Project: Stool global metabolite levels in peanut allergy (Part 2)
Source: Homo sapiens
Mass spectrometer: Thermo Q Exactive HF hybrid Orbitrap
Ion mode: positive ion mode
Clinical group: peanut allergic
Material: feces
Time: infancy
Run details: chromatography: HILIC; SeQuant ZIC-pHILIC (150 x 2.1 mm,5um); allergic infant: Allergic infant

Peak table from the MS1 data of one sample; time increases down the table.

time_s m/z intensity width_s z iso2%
366 226.0694 4.4e5 12 - -
366 178.0959 1.7e5 31 - -
366 202.1073 1.4e5 31 - -
366 152.1287 1.3e5 38 - -
366 424.1880 1.3e5 32 - -
366 90.0378 1.3e5 16 - -
366 282.1442 1.2e5 56 - -
366 160.1335 1.1e5 25 - -
366 246.1349 1.1e5 43 - -
368 178.0971 1.3e5 13 - -
368 221.1136 1.2e5 28 - -
369 272.0599 2.6e5 22 1 -
369 142.0868 2.3e5 38 - -
369 126.0669 1.1e5 12 - -
369 394.2418 1.0e5 22 - -
371 279.0998 3.2e5 30 - -
371 202.1079 2.2e5 25 - -
371 236.1139 2.0e5 7 - -
371 147.0519 1.5e5 14 - -
371 173.1289 1.4e5 16 - -
372 289.1385 7.6e5 22 1 -
372 226.0695 7.2e5 21 - -
372 99.0560 5.5e5 13 1 -
372 279.1018 5.0e5 24 1 -
372 294.2553 4.6e5 36 1 -
372 114.0379 4.2e5 29 - -
372 272.0575 3.0e5 20 1 -
372 135.1022 2.1e5 13 - -
372 238.0720 2.0e5 20 - -
372 238.0701 2.0e5 19 - -
372 132.0482 1.9e5 32 - -
372 190.1272 1.6e5 29 - -
372 215.1038 1.5e5 30 - -
372 424.1929 1.2e5 9 - -
372 211.1063 1.1e5 27 - -
374 114.0377 3.9e5 35 - -
374 283.1388 1.3e5 38 - -
374 191.1032 1.1e5 19 - -
375 212.1027 3.5e5 13 - -
375 213.0992 2.5e5 10 - -
375 479.2817 2.2e5 37 1 -
375 151.0392 2.2e5 19 - -
375 178.0112 1.4e5 11 - -
375 198.0736 1.4e5 7 - -
375 394.2372 1.3e5 26 - -
375 254.1576 1.2e5 32 - -
375 268.2371 1.2e5 31 - -
375 188.1033 1.1e5 25 - -
377 300.3405 3.8e5 6 - -
377 163.1333 1.7e5 63 - -
377 223.1084 1.5e5 27 - -
377 283.1416 1.4e5 29 - -
377 126.0664 1.3e5 19 - -
378 139.0183 3.9e5 37 - -
378 479.2765 3.0e5 16 1 -
378 184.0720 2.7e5 16 - -
378 357.1749 2.5e5 28 1 -
378 200.1037 2.2e5 15 - -
378 247.1124 2.0e5 34 1 -
378 202.1082 1.9e5 10 - -
378 189.0275 1.8e5 13 - -
378 150.0794 1.6e5 13 - -
378 214.0911 1.5e5 45 - -
380 144.0660 5.6e5 19 - -
380 265.6513 4.8e5 21 - -
380 171.1496 3.3e5 47 1 -
380 84.0451 2.7e5 25 - -
380 253.1498 2.4e5 16 2 -
380 200.1028 2.2e5 22 - -
380 328.1376 2.1e5 26 - -
380 136.0330 2.1e5 22 - -
380 128.0460 2.0e5 20 - -
380 222.0789 1.8e5 18 - -
380 315.1104 1.7e5 50 - -
380 244.1113 1.7e5 18 - -
380 220.0591 1.5e5 14 - -
380 529.2982 1.4e5 18 - -
380 457.2345 1.4e5 16 1 -
380 176.1284 1.3e5 32 - -
380 220.1765 1.3e5 26 - -
380 351.1745 1.2e5 31 - -
380 457.2398 1.2e5 39 - -
380 268.1283 1.1e5 9 - -
380 206.0822 1.1e5 10 - -
381 265.6534 4.9e5 20 - -
381 357.1787 2.6e5 22 1 -
381 328.1406 2.3e5 22 - -
381 226.2271 2.0e5 34 1 -
381 151.0396 1.9e5 15 - -
381 529.2921 1.3e5 18 - -
381 258.1098 1.2e5 13 - -
382 212.1032 4.5e5 19 1 -
382 252.2424 2.7e5 44 1 -
382 216.1425 1.8e5 42 - -
382 221.1146 1.2e5 16 - -
382 145.0500 1.1e5 18 - -
384 130.0868 4.5e5 21 - -
384 132.1024 4.0e5 78 - -
384 181.0976 2.4e5 26 - -
384 146.9807 2.0e5 24 - -
384 216.1434 2.0e5 27 - -
384 247.1100 1.8e5 30 1 -
384 246.1437 1.6e5 26 - -
384 166.1079 1.5e5 14 - -
384 152.1286 1.4e5 22 - -
384 317.1725 1.3e5 27 - -
385 144.9826 4.6e5 22 - -
385 137.0590 4.0e5 13 - -
385 302.1224 3.4e5 20 - -
385 171.0636 2.5e5 20 - -
385 142.0616 2.4e5 16 - -
385 226.2288 2.1e5 20 1 -
385 150.1454 1.7e5 15 - -
385 505.2977 1.6e5 30 1 -
385 200.0912 1.6e5 12 - -
385 207.0241 1.5e5 13 - -
385 173.0926 1.3e5 27 - -
385 287.1651 1.3e5 27 - -
385 85.0656 1.2e5 13 - -
385 131.0642 1.1e5 16 - -
387 253.1518 2.6e5 26 2 -
387 148.0970 2.0e5 8 - -
387 222.0804 1.9e5 22 - -
387 287.1620 1.5e5 28 - -
387 163.1162 1.3e5 24 - -
387 245.1122 1.1e5 27 - -
387 317.1691 1.1e5 31 - -
387 176.1337 1.0e5 18 - -
389 147.0656 4.2e5 20 - -
389 149.0814 4.2e5 18 - -
389 133.0694 2.6e5 15 - -
389 131.0707 2.4e5 16 - -
389 187.0581 2.3e5 20 - -
389 127.0394 1.9e5 21 - -
389 129.0549 1.8e5 11 - -
389 177.1025 1.5e5 17 - -
389 134.0818 1.4e5 18 - -
390 113.0603 5.2e5 13 - -
390 300.3403 4.1e5 13 - -
390 156.0660 2.5e5 28 - -
390 148.0974 1.9e5 20 - -
392 198.0743 6.2e5 12 - -
392 158.1180 4.2e5 23 - -
392 220.0649 2.1e5 11 - -
392 165.0551 1.4e5 12 - -
392 137.0754 1.4e5 18 - -
392 281.1410 1.3e5 23 - -
392 140.0710 1.2e5 26 - -
393 255.1452 6.2e5 15 1 -
393 126.0667 1.9e5 20 - -
393 254.0953 1.9e5 21 - -
393 376.1767 1.7e5 31 - -
393 127.0398 1.5e5 9 - -
393 277.1197 1.5e5 24 - -
393 224.0927 1.2e5 24 - -
395 114.0880 3.9e5 6 - -
395 302.1198 3.9e5 23 - -
395 212.1036 3.5e5 6 - -
395 252.2445 2.6e5 52 - -
395 527.1590 2.2e5 15 1 -
395 138.0433 2.2e5 20 - -
395 129.0554 1.8e5 20 - -
395 165.0554 1.8e5 15 - -
395 196.0830 1.8e5 22 - -
395 304.1487 1.8e5 21 - -
395 105.0430 1.4e5 26 - -
396 527.1639 2.3e5 18 1 -
396 114.0434 1.4e5 6 - -
396 254.1598 1.2e5 17 - -
398 226.0815 4.7e5 5 - -
398 344.2052 2.6e5 28 1 -
398 107.0497 2.3e5 15 - -
398 376.1809 2.0e5 27 1 -
398 137.0747 1.7e5 14 - -
398 315.1138 1.6e5 49 - -
398 163.1335 1.2e5 11 - -
399 240.0868 7.7e5 14 1 -
399 366.1506 6.2e5 14 1 -
399 366.1535 5.5e5 18 1 -
399 200.0924 4.7e5 18 - -
399 344.2085 2.6e5 34 1 -
399 168.0332 2.5e5 12 - -
399 304.1520 1.9e5 21 - -
399 196.0837 1.8e5 12 - -
399 113.7778 1.7e5 15 - -
399 114.3566 1.5e5 15 - -
399 277.1170 1.4e5 21 - -
399 88.0765 1.4e5 14 - -
399 228.1282 1.3e5 15 - -
399 90.0921 1.2e5 63 - -
399 188.1394 1.2e5 17 - -
399 184.0971 1.1e5 8 - -
401 189.0874 5.6e5 24 - -
401 136.0487 5.4e5 17 - -
401 202.0831 2.6e5 24 - -
401 132.1025 2.5e5 13 - -
401 135.1020 2.1e5 21 - -
401 202.0817 1.8e5 20 - -
401 257.1846 1.7e5 23 - -
401 275.1587 1.4e5 15 - -
401 276.0798 1.1e5 21 - -
401 114.0228 1.1e5 16 - -
402 206.1396 1.5e5 25 - -
402 114.0788 1.3e5 19 - -
402 270.1322 1.2e5 13 - -
402 275.1616 1.1e5 21 - -
404 166.0502 2.5e5 4 - -
404 116.1188 1.4e5 13 - -
404 146.9807 1.2e5 17 - -
404 510.1839 1.2e5 16 1 -
405 349.1701 4.4e5 15 1 -
405 259.0971 2.1e5 22 - -
405 206.1379 2.0e5 22 - -
405 270.1348 1.6e5 10 - -
405 257.1872 1.5e5 24 - -
405 510.1783 1.3e5 12 1 -
405 504.2850 1.3e5 9 - -
405 339.1432 1.3e5 13 - -
405 175.1087 1.3e5 5 - -
405 186.1146 1.2e5 14 - -
405 218.1207 1.2e5 28 - -
405 111.0559 1.1e5 15 - -
405 218.1226 1.0e5 26 - -
406 349.1734 5.5e5 16 - -
406 339.1395 1.8e5 12 - -
406 227.0848 1.4e5 16 - -
408 114.0445 7.5e5 15 - -
408 114.0912 3.5e5 8 - -
408 135.1021 1.9e5 16 - -
409 168.0659 3.2e5 16 - -
409 118.0869 2.5e5 28 - -
409 192.1060 2.3e5 10 - -
409 126.0556 1.9e5 19 - -
409 253.1395 1.3e5 25 - -
409 145.0976 1.1e5 11 - -
409 236.1779 1.1e5 16 - -
411 166.1244 4.2e5 8 - -
411 144.9826 4.0e5 23 - -
411 139.0183 3.4e5 16 - -
411 493.1985 3.4e5 12 1 -
411 493.2033 3.1e5 12 - -
411 192.1053 2.9e5 16 - -
411 190.1077 2.9e5 27 - -
411 178.0537 2.3e5 9 - -
411 95.0611 1.7e5 17 - -
411 248.0653 1.5e5 22 - -
411 125.0714 1.4e5 12 - -
411 306.1132 1.4e5 24 - -
411 371.1521 1.3e5 13 - -
411 234.1330 1.1e5 16 - -
411 96.0449 1.1e5 17 - -
412 144.0660 6.6e5 19 - -
412 503.2765 6.3e5 25 1 -
412 431.2233 3.4e5 23 - -
412 402.1934 2.5e5 15 - -
412 326.0392 2.1e5 22 - -
412 182.6281 1.9e5 17 - -
412 306.1646 1.5e5 17 - -
412 187.1443 1.4e5 17 - -
412 187.0793 1.3e5 14 - -
412 245.1486 1.2e5 13 - -
413 503.2814 4.8e5 25 1 -
413 218.1034 2.1e5 31 - -
413 163.0801 1.8e5 25 - -
413 248.0630 1.5e5 19 - -
413 245.1509 1.3e5 20 - -
415 431.2192 2.7e5 23 - -
415 242.1570 2.4e5 24 - -
415 120.1046 1.9e5 6 - -
415 132.1023 1.7e5 15 - -
415 86.0970 1.3e5 38 - -
415 134.0817 1.3e5 7 - -
415 190.0884 1.2e5 4 - -
415 160.0973 1.1e5 12 - -
415 199.0825 1.0e5 13 - -
416 232.1189 5.0e5 13 1 -
416 114.0917 4.7e5 15 - -
416 188.0322 2.3e5 22 - -
416 166.1633 1.7e5 12 - -
416 146.9808 1.7e5 15 - -
416 96.0451 1.6e5 11 - -
416 384.7402 1.6e5 21 - -
416 77.0390 1.5e5 6 - -
416 163.0794 1.5e5 25 - -
416 153.9995 1.4e5 12 - -
416 265.0839 1.4e5 18 - -
416 209.0893 1.3e5 9 - -
416 243.6301 1.2e5 15 - -
416 253.1454 1.2e5 24 - -
418 166.1099 3.3e5 12 - -
418 171.1493 2.6e5 24 - -
418 166.1075 2.3e5 22 3 -
418 239.0997 1.6e5 22 - -
418 306.1101 1.2e5 27 - -
418 70.0659 1.0e5 17 - -
420 331.1274 6.6e5 18 1 -
420 300.3406 3.2e5 9 - -
420 207.1138 2.9e5 15 - -
420 117.0549 2.8e5 12 - -
420 517.2029 2.4e5 15 - -
420 234.0761 2.2e5 31 - -
420 150.0765 2.0e5 19 - -
420 213.0977 1.9e5 15 - -
420 152.0921 1.7e5 11 - -
420 214.0901 1.7e5 17 - -
420 209.0908 1.4e5 12 - -
420 334.1146 1.4e5 18 - -
420 188.0680 1.4e5 11 - -
420 394.1349 1.3e5 11 - -
420 104.0581 1.3e5 6 - -
420 105.0663 1.1e5 11 - -
420 295.1595 1.1e5 19 - -
421 208.0640 4.8e5 20 - -
421 149.0601 4.7e5 12 - -
421 408.2225 4.4e5 24 1 -
421 190.0864 3.0e5 16 - -
421 148.0397 3.0e5 18 - -
421 91.0545 2.6e5 14 - -
421 165.5811 2.4e5 12 - -
421 166.5943 2.2e5 12 - -
421 326.0361 2.2e5 24 - -
421 167.0509 1.8e5 15 - -
421 184.1187 1.7e5 6 - -
421 188.1115 1.5e5 17 - -
421 188.0689 1.4e5 17 - -
421 334.1116 1.4e5 25 - -
421 164.0744 1.3e5 19 - -
421 332.6521 1.1e5 11 - -
421 457.1814 1.0e5 15 - -
423 171.1130 6.9e5 35 - -
423 331.1302 5.9e5 14 - -
423 131.0496 5.0e5 17 - -
423 144.0814 4.0e5 15 - -
423 303.1268 3.7e5 13 1 -
423 331.1635 3.4e5 12 1 -
423 331.1671 2.7e5 15 - -
423 207.1124 2.6e5 18 - -
423 374.1043 2.0e5 24 - -
423 117.0552 1.9e5 18 - -
423 189.1238 1.8e5 4 - -
423 126.0667 1.8e5 17 - -
423 77.0391 1.7e5 10 - -
423 210.0502 1.5e5 14 - -
423 163.1332 1.5e5 49 - -
423 369.1490 1.4e5 20 - -
423 377.1725 1.2e5 15 - -
423 259.1494 1.2e5 20 - -
423 200.1284 1.1e5 9 - -
424 352.1254 6.2e5 23 1 -
424 118.0655 6.1e5 15 - -
424 300.3378 5.7e5 6 - -
424 107.0496 5.0e5 16 - -
424 232.1171 4.0e5 27 - -
424 120.1054 2.5e5 19 - -
424 384.7359 2.1e5 22 2 -
424 152.1285 1.9e5 12 - -
424 374.1081 1.7e5 24 - -
424 99.0447 1.7e5 25 - -
424 166.0086 1.7e5 15 - -
424 193.0903 1.5e5 9 - -
424 167.1294 1.5e5 11 - -
424 134.0818 1.5e5 9 - -
424 214.0919 1.5e5 42 - -
424 214.0686 1.4e5 10 - -
424 392.1840 1.3e5 18 - -
424 111.0816 1.2e5 9 - -
424 357.1636 1.1e5 18 - -
425 300.3432 5.6e5 9 - -
425 184.1180 2.9e5 12 - -
425 261.1280 2.9e5 20 - -
425 274.1545 2.3e5 19 - -
425 200.0550 2.2e5 16 - -
425 452.2533 2.0e5 23 - -
425 166.0644 1.9e5 22 - -
425 767.4668 1.5e5 36 - -
425 457.1851 1.4e5 13 - -
425 169.0938 1.3e5 18 - -
425 165.6196 1.3e5 17 - -
425 354.1380 1.2e5 16 - -
425 166.0612 1.2e5 16 - -
425 347.1917 1.1e5 7 - -
425 251.1244 1.1e5 15 - -
425 166.5554 1.1e5 18 - -
427 137.0173 5.2e5 16 - -
427 208.0644 3.9e5 21 - -
427 148.0607 3.8e5 9 - -
427 205.1191 3.8e5 27 - -
427 120.0665 3.5e5 8 - -
427 175.0021 3.4e5 18 - -
427 149.0601 3.3e5 7 - -
427 107.0498 2.9e5 11 - -
427 135.1020 2.6e5 14 - -
427 190.0871 2.3e5 10 - -
427 218.1015 2.1e5 23 - -
427 274.1572 2.0e5 13 - -
427 230.1573 1.9e5 26 - -
427 190.1079 1.9e5 14 - -
427 312.1504 1.7e5 13 - -
427 100.0764 1.7e5 20 - -
427 152.0922 1.6e5 13 - -
